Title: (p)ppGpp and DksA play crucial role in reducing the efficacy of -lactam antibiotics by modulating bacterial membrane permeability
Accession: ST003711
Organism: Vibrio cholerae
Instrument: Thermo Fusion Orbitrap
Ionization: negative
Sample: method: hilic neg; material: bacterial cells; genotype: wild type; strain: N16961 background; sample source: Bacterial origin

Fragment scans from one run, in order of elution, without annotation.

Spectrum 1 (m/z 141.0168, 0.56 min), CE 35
59.0135|100

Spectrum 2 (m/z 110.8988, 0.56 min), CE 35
50.2691|84 53.4039|81 58.9223|97 90.7683|84 91.1307|100 95.6700|96 102.1462|90 102.5862|90

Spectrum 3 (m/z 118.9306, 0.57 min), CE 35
59.0135|100

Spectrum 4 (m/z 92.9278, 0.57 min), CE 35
55.8281|67 59.0134|68 59.4143|62 61.1968|70 65.0139|100 68.9524|64 69.4171|78 73.5789|62 76.3570|84 79.6050|60

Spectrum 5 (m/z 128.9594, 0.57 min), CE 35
55.7757|83 75.7110|78 77.6408|82 81.8078|100 85.8106|89 110.8970|72 112.7757|81 114.8043|71 115.8485|67 122.3961|80

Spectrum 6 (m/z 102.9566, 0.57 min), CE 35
50.8750|97 51.9040|86 52.7289|86 54.8010|81 57.2522|100 59.7145|82 67.4808|83 67.9500|77 73.3204|79 97.0317|93

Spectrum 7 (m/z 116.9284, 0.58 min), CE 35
59.0134|68 67.9928|15 79.9954|17 99.9254|100 107.1150|15 116.9280|43

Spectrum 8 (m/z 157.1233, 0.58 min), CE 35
59.0135|100

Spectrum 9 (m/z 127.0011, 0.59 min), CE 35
53.5282|10 59.0135|100 64.8128|8 68.3437|8 69.3864|8 95.4907|9 98.5044|9 106.9354|8

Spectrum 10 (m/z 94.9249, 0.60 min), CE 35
52.3798|76 53.2149|74 54.5948|100 76.9697|87 82.7951|96 88.6793|83 90.2170|83 93.3055|75

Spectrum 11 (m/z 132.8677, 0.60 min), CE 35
51.0581|22 59.0135|100 59.8505|24 65.1958|20 65.3626|19 116.5259|22 132.8672|73

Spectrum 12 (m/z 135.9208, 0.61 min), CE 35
60.7461|18 61.9881|100 66.9515|21 73.3626|17 84.5918|18 101.1098|23 112.8319|19 120.2010|20

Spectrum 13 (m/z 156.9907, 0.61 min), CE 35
59.0135|100

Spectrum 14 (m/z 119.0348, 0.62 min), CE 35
59.0135|100

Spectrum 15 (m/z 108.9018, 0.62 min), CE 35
56.3228|82 58.2158|86 60.5587|91 65.2719|87 78.8607|95 82.7496|74 87.7099|86 88.6997|88 91.8910|79 108.9013|100

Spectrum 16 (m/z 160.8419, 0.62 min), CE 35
59.0134|28 61.9879|23 76.0081|12 108.0619|11 110.0035|13 119.9616|12 160.8417|100

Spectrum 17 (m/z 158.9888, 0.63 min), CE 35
59.0135|100 61.0176|5

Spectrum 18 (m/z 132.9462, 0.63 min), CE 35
51.8305|25 52.7235|26 56.2159|26 59.0134|100

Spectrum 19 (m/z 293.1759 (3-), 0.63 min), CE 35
60.5426|8 65.4251|8 109.0594|8 110.8984|18 220.1465|40 221.1545|100 236.1046|64 278.0748|8 293.1781|12 617.1990|8

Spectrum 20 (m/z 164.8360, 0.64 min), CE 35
82.0502|52 121.0290|80 149.9905|50 150.0030|52 150.0090|50 164.8355|100

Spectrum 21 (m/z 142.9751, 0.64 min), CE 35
59.0135|100

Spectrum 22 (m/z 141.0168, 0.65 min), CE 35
59.0135|100

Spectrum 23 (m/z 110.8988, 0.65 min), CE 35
51.7538|88 64.4002|83 64.8047|85 88.3290|100

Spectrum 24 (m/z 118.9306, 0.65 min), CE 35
59.0135|100

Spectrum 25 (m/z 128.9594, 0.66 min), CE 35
50.4243|91 51.2440|94 53.3440|85 85.4217|98 92.1474|100 113.4139|99 120.1179|93 122.7974|90

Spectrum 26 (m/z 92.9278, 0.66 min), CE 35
55.9092|53 59.0132|99 62.0590|62 64.0062|83 65.0140|100 78.0277|60

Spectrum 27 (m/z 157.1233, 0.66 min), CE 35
59.0135|100

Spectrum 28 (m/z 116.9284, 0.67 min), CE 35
59.0133|57 84.0580|18 99.9254|100 116.9279|88

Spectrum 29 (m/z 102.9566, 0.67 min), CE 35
52.7519|64 58.0818|53 59.0134|100 62.3108|60 66.9692|61 73.4915|56 73.5822|58 87.2994|61 88.6167|58

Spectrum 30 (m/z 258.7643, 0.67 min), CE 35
55.1803|11 57.4456|11 73.1953|12 75.1198|10 108.9016|100 110.8987|80 121.3676|10 138.2945|12 165.7777|11 213.6455|10

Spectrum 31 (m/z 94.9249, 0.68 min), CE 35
54.0503|71 68.9145|78 76.9698|100 81.0115|88

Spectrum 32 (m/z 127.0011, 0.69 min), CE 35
50.3663|8 53.8165|8 59.0135|100 109.5553|8

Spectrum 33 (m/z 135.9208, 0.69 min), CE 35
50.6171|14 54.5880|13 61.9880|100 82.4037|13 87.4958|13 103.5871|16 111.6301|15 112.3443|14 116.4457|12

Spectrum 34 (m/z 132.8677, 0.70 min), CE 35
59.0134|100 68.0662|22 79.0569|24 105.8914|23 132.8671|56

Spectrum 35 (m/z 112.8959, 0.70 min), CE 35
57.1665|80 59.9425|75 68.2762|81 87.4126|91 95.9565|100 99.2466|83 105.5875|88 110.1766|90

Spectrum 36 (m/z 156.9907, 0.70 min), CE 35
59.0135|100

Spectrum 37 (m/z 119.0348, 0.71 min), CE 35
59.0135|100

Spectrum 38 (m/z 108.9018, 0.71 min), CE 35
52.3674|91 55.2507|94 59.6674|100 63.0054|75 67.7644|88 72.6248|91 76.2184|85

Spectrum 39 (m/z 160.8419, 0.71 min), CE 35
52.0589|19 59.0133|34 71.9166|18 71.9935|16 81.0978|16 101.0603|21 102.8861|19 144.0151|22 160.8414|100

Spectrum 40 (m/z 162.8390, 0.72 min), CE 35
61.9878|31 64.8962|15 157.9483|16 162.8385|100

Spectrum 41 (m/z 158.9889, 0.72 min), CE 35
59.0135|100 61.0176|6

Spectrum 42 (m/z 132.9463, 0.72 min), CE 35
53.4336|25 53.6536|21 59.0133|100 63.5239|31 66.3574|23 66.4449|24 68.6940|22 73.2271|23 109.5913|23

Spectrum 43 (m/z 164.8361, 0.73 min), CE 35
65.0216|38 118.0887|37 121.0292|64 123.1641|45 164.8357|100

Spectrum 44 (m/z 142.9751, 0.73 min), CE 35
59.0135|100

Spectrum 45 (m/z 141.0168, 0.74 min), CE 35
59.0135|100

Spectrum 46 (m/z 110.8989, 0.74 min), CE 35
51.6257|75 52.4370|87 61.7878|84 62.7456|82 71.1658|85 72.7925|86 79.9134|73 79.9754|97 87.7036|75 91.6970|100

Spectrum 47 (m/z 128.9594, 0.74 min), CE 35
53.4837|81 59.6599|86 70.7849|79 80.0348|74 83.3239|82 87.8081|81 104.2625|81 105.1783|100 115.2471|97 119.5542|80

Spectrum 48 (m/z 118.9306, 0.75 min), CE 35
59.0135|100

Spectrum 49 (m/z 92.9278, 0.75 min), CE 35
50.2029|62 59.0132|80 65.0141|100 68.2607|58

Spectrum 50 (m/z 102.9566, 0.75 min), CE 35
52.6490|38 59.0134|100 59.0994|34 60.4264|36 72.3359|46 91.0725|40 93.7424|35 94.1695|45

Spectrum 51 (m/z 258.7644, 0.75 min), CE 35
52.3412|9 57.8015|9 65.2414|9 66.1114|9 97.5106|10 108.9016|100 110.8987|80 117.6285|11 122.3002|9 154.1937|10

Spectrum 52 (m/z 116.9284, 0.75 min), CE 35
59.0134|36 83.9403|9 99.9254|100 105.1075|10 116.9281|78

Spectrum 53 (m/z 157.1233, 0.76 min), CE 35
59.0135|100

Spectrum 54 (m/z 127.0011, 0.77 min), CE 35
52.1809|9 53.0150|8 59.0135|100 107.8865|8

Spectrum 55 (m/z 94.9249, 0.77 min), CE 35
69.9363|87 76.9696|100 89.0862|86 90.9924|94

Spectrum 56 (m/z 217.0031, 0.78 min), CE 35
59.0135|100 94.8605|15 157.0516|16 174.9923|20

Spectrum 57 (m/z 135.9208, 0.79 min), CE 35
61.9880|100 66.9290|14 68.0417|15 100.8054|15 126.2565|17

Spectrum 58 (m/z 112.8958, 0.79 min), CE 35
52.7130|56 56.2917|58 65.6214|51 67.4225|56 68.9953|100 79.7495|67 84.4977|65 88.0884|53 109.9033|55

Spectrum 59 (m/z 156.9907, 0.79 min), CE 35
59.0135|100

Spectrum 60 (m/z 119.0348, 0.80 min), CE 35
59.0135|100

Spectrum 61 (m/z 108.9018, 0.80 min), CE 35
50.3230|81 52.0027|86 52.4204|91 74.2624|83 82.4916|91 107.2047|100 108.9018|98

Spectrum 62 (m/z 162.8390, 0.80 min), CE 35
57.0117|21 57.9296|21 61.9880|21 107.0750|18 162.8383|100

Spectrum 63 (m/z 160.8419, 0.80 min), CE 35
59.0134|42 59.9934|17 61.9879|21 83.0031|18 158.1216|18 160.8416|100

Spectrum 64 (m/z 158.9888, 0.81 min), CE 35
59.0135|100 61.0176|4

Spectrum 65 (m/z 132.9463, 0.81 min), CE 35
59.0133|100 67.5279|31 69.5161|26 98.6135|34 118.4574|25

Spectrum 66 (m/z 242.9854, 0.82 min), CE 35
59.0135|100

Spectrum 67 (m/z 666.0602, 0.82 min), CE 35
179.0094|1 184.0400|8 193.0655|1 221.0605|3 248.0476|1 249.0554|3 358.9999|4 620.0662|3 636.0615|1 666.0592|100

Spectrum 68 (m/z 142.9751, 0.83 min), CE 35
59.0135|100

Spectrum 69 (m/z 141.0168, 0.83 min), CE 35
59.0135|100

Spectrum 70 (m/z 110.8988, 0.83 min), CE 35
50.7210|89 51.2866|100 53.0488|79 58.5257|84 60.5443|82 71.1694|79 73.3582|83 98.3938|92

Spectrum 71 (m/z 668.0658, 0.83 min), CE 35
184.0399|6 185.0434|2 221.0603|2 222.0638|1 249.0545|2 360.0017|2 361.0016|2 622.0695|3 638.0651|1 668.0625|100

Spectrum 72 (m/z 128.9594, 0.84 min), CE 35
52.8258|80 57.3588|82 65.5943|84 70.8716|94 90.7103|83 121.2819|100

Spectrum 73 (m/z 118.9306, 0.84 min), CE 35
59.0135|100

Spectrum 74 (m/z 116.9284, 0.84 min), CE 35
59.0133|26 71.9563|8 75.0083|8 99.9253|100 116.9281|84

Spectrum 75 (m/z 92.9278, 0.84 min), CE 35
54.0097|56 59.0134|67 65.0141|100 65.9981|74

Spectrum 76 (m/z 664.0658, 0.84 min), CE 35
108.9013|1 179.0089|1 184.0400|8 193.0652|1 221.0603|3 248.0471|1 249.0550|2 357.0052|4 618.0706|3 664.0643|100

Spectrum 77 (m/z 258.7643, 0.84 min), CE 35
59.0135|21 67.0829|15 108.9016|100 110.8986|100 199.1695|16 221.7704|20 227.0022|14

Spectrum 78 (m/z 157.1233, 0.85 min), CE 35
59.0135|100

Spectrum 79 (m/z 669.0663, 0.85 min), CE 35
184.0401|6 185.0433|3 221.0603|1 222.0639|2 249.0538|2 250.0588|1 339.1996|1 622.0710|2 623.0728|3 669.0645|100

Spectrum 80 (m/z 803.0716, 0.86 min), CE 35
152.9951|4 276.9831|4 293.1787|6 302.7879|4 339.1986|4 681.3262|4 717.2668|4 756.0721|12 765.7873|4 803.0698|100

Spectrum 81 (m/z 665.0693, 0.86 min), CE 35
179.0094|19 184.0399|100 193.0656|18 221.0604|41 248.0473|18 249.0553|37 358.9997|56 620.0655|44 636.0607|19 665.0676|95

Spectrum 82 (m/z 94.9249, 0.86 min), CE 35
51.3655|85 63.1284|100 79.3266|78 80.5744|93 80.6901|75

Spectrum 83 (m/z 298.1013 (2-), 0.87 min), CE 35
96.9596|63 104.7894|32 173.5412|48 183.0116|100 184.0156|31 239.2265|30 243.8812|39 301.7150|30 422.6722|30 445.2997|42

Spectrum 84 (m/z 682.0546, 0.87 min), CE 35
99.0900|10 339.1994|80 340.2028|71 341.1927|49 342.1999|12 502.0375|9 565.9100|11 635.3636|11 651.5339|10 682.0550|100

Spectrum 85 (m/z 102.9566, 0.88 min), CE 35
53.8737|97 64.8760|100 86.6826|93 88.4738|90

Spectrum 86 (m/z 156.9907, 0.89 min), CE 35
59.0135|100

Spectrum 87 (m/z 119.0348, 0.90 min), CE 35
59.0135|100

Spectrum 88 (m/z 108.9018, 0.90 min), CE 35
58.7048|90 60.2435|100 60.6802|84 66.8163|85 73.3092|93 75.7379|85 91.5577|85 93.4953|83 95.0392|90 105.8772|98

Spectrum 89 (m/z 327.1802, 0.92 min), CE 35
183.0118|12 184.0149|14 185.0076|48 185.0164|7 186.0157|9 199.0231|2 327.1808|100

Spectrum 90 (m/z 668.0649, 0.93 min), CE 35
184.0397|8 325.1837|18 326.1870|11 327.1797|9 339.1996|23 340.2026|21 341.1971|9 360.0016|3 622.0704|5 668.0630|100

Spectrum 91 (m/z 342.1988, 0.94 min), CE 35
183.0115|3 184.0153|4 185.0076|28 185.0166|6 186.0100|14 187.0187|3 342.1978|100

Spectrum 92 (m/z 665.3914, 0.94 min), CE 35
152.9952|6 183.0117|6 184.0399|11 199.1700|31 221.0604|5 227.2012|60 255.2325|12 325.1837|93 339.1993|100 358.9998|7

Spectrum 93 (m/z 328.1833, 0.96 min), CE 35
54.0107|2 87.0080|5 183.0111|3 184.0149|5 185.0077|26 185.0160|6 186.0103|17 187.0185|4 275.1353|2 328.1822|100

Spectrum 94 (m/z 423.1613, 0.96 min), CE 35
183.0116|16 184.0194|5 325.1838|100 326.1879|14 339.1998|33 340.2027|7

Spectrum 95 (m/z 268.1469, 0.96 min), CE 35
96.9596|12 98.9555|100 98.9637|19 142.1534|4 146.9008|6 149.9840|5 150.0049|4 268.1461|72

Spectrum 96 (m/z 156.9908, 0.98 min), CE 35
59.0135|100

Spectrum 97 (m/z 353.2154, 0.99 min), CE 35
79.9571|13 96.9597|100 122.9753|4 183.0116|22 307.3010|10 308.3035|66 309.3067|39 353.2195|24

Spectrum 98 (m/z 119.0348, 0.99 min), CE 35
59.0135|100

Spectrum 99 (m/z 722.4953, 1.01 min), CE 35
78.9587|8 152.9954|18 171.0060|5 253.2169|82 254.2204|98 255.2223|32 255.2333|35 256.2371|47 257.2389|19 722.4961|100

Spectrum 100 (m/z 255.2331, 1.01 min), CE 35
255.2327|100

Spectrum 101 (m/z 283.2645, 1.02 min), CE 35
283.2640|100

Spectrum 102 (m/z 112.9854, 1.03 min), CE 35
68.9954|100

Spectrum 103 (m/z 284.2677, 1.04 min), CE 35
283.2640|14 284.2674|100

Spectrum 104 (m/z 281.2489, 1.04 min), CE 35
281.2483|100

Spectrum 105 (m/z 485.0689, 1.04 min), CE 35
230.9778|50 240.9985|39 248.9881|45 255.2325|24 256.2360|31 307.0103|23 309.0058|31 327.0162|24 367.0276|41 387.0339|100

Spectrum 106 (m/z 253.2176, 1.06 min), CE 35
253.2170|100

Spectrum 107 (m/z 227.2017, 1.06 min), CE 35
227.2014|100

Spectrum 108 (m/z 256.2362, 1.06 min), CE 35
255.2327|9 256.2360|100

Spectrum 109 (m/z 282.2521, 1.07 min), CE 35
281.2483|11 282.2517|100

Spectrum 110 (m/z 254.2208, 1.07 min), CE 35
59.0136|1 254.2205|100

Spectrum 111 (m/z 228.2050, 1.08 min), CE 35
227.2014|11 228.2047|100

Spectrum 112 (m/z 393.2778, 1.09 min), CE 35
59.0135|100 60.0167|21 61.0178|38 61.9879|9 184.1597|6 227.2016|12 255.2325|23 274.8972|7 275.1502|16 333.2286|11

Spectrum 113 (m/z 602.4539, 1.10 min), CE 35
227.2014|27 374.2445|100 375.2477|6

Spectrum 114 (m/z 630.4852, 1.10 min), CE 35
255.2328|27 374.2445|100 375.2477|10

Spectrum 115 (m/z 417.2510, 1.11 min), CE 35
59.0136|100 374.2445|17

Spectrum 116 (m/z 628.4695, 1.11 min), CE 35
253.2170|35 374.2444|100 375.2476|5

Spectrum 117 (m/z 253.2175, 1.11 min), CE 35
253.2169|100

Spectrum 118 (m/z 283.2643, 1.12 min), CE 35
283.2639|100
